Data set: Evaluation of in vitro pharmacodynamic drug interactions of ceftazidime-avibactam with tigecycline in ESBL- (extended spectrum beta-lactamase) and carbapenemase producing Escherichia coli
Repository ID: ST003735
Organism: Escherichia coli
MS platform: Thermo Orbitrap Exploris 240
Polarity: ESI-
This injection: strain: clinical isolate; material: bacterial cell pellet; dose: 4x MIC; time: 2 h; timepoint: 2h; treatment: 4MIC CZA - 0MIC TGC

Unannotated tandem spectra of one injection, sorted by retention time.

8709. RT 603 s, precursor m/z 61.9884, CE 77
61.9885 : 999
45.9935 : 78

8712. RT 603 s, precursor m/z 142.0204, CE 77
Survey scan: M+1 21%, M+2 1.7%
60.0173 : 999
59.0139 : 835
57.2276 : 123
51.2290 : 121
132.4195 : 120
44.9991 : 113
111.5709 : 113
71.2140 : 112
109.3882 : 106
44.2593 : 103

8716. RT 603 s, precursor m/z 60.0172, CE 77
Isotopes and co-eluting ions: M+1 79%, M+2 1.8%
60.0173 : 999

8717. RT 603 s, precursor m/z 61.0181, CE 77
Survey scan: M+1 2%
61.0181 : 999
61.0592 : 6

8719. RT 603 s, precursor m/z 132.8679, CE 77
132.8680 : 999
76.0783 : 37
94.0772 : 34

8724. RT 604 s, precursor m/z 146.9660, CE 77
61.9884 : 999
45.9934 : 38
146.9668 : 12

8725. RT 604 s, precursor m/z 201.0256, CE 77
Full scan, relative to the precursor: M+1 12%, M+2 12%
59.0139 : 999
157.0358 : 69
201.0263 : 40
78.9500 : 24

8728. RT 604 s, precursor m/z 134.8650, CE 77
134.8657 : 999
99.9260 : 73
109.4061 : 35
88.7197 : 34
61.5305 : 34
46.1059 : 33

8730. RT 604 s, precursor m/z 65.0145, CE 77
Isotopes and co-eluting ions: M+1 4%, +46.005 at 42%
65.0146 : 999
65.4647 : 59

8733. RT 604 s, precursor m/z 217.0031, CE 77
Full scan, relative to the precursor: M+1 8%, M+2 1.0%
59.0139 : 999
174.9928 : 248
217.0040 : 87
159.9158 : 41
82.1022 : 35

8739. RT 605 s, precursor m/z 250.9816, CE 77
63.2257 : 999
61.2153 : 829
62.9034 : 828
227.2542 : 826
59.5464 : 809
167.4381 : 754

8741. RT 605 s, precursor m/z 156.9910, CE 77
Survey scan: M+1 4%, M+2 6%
59.0139 : 999
67.0927 : 49
63.9903 : 45
65.0838 : 45

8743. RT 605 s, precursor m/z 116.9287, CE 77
116.9287 : 999
99.9259 : 345
48.8124 : 36
90.5296 : 34
59.0138 : 30
48.7895 : 24

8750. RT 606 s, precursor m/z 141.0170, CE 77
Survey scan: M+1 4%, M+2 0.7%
59.0139 : 999

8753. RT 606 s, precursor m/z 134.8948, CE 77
134.8946 : 999
99.9260 : 120
117.0675 : 47

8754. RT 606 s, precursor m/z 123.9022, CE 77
123.9020 : 999
92.9019 : 71
44.3712 : 71

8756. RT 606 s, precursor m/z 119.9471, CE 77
61.9884 : 999
49.7633 : 78
53.3079 : 69

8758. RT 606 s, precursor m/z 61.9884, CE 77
61.9884 : 999
45.9935 : 65

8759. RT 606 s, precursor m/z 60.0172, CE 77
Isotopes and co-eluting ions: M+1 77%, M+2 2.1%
60.0173 : 999

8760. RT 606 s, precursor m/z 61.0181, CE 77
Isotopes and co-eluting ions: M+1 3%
61.0181 : 999

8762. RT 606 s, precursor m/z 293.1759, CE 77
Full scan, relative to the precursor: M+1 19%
221.1551 : 999
220.1474 : 609
236.1049 : 544
274.8818 : 128

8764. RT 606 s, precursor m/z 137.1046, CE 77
137.1048 : 999
76.0219 : 181
97.9221 : 180

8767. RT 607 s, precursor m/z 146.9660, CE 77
61.9884 : 999
45.9935 : 43
146.9663 : 14

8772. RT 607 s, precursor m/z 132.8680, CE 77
132.8681 : 999
115.0052 : 48
56.0829 : 39

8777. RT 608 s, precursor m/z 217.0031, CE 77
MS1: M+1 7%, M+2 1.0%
59.0139 : 999
174.9926 : 309
71.6159 : 40
64.5076 : 39
55.5704 : 38
78.7418 : 37
58.3598 : 34
62.0904 : 33
78.7484 : 33

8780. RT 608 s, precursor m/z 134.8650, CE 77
134.8655 : 999
99.9261 : 114
60.6632 : 40
58.6756 : 37
44.4160 : 31
83.4708 : 31
82.7929 : 29
45.5047 : 28

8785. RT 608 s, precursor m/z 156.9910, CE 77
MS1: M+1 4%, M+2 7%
59.0139 : 999
114.9337 : 54
43.9195 : 45

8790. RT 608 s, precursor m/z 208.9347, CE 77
117.3202 : 999
136.5816 : 990
123.7404 : 974
77.7754 : 941
89.6447 : 933
130.0111 : 908

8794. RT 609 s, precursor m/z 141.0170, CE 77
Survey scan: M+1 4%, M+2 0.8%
59.0139 : 999

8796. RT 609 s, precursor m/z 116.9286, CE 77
116.9288 : 999
99.9260 : 283
73.0295 : 31
79.9464 : 30

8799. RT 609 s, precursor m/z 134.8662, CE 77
134.8657 : 999
99.9262 : 117

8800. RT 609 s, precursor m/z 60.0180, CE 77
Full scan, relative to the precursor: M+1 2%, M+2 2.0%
60.0173 : 999

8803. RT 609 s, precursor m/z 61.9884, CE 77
61.9885 : 999
45.9935 : 67

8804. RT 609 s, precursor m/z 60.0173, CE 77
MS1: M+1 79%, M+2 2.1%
60.0173 : 999

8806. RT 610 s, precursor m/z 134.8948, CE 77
134.8948 : 999
99.9264 : 156
56.5939 : 45
125.6065 : 42
47.6178 : 39

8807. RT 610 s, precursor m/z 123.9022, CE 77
123.9023 : 999
41.0147 : 78
42.9232 : 62

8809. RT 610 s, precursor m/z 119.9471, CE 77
61.9885 : 999
75.9942 : 69

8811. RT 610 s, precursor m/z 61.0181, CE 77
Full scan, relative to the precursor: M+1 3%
61.0181 : 999

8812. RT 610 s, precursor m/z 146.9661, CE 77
61.9884 : 999
45.9935 : 44

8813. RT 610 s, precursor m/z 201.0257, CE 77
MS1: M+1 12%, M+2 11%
59.0139 : 999
201.0261 : 64
157.0364 : 63
48.9124 : 19

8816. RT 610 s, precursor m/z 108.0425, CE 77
77.0286 : 999
108.0427 : 409
90.3918 : 50
95.9964 : 45

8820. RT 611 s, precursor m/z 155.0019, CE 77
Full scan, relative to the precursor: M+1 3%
76.9707 : 999

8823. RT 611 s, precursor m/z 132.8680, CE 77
132.8681 : 999
41.9747 : 36
104.0101 : 32

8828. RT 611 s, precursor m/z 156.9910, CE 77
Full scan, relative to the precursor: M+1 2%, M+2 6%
59.0139 : 999
150.0718 : 51
114.9349 : 48
112.9227 : 48

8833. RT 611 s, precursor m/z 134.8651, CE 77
134.8657 : 999
99.9262 : 151

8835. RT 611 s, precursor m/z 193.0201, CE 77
61.9884 : 999
169.7934 : 103
86.6746 : 98
44.5834 : 95
95.2041 : 94
86.3450 : 93
162.6318 : 92
91.1314 : 87
46.6446 : 84
54.8273 : 81

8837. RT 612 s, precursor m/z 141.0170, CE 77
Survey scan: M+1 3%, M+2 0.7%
59.0139 : 999

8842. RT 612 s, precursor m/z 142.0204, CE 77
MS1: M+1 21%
60.0172 : 999
59.0139 : 837
82.5469 : 124
82.1422 : 124
61.7167 : 113
139.5120 : 110
72.5580 : 103
50.7942 : 100

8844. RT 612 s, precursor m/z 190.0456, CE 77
108.0426 : 999
77.0288 : 449
172.5078 : 172
75.3529 : 169
90.3985 : 161
94.0418 : 160
51.1060 : 148
98.1906 : 148

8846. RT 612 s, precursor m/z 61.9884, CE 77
61.9885 : 999
45.9935 : 64

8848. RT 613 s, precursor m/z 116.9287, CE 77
116.9288 : 999
99.9261 : 397
99.9338 : 53
50.9567 : 29
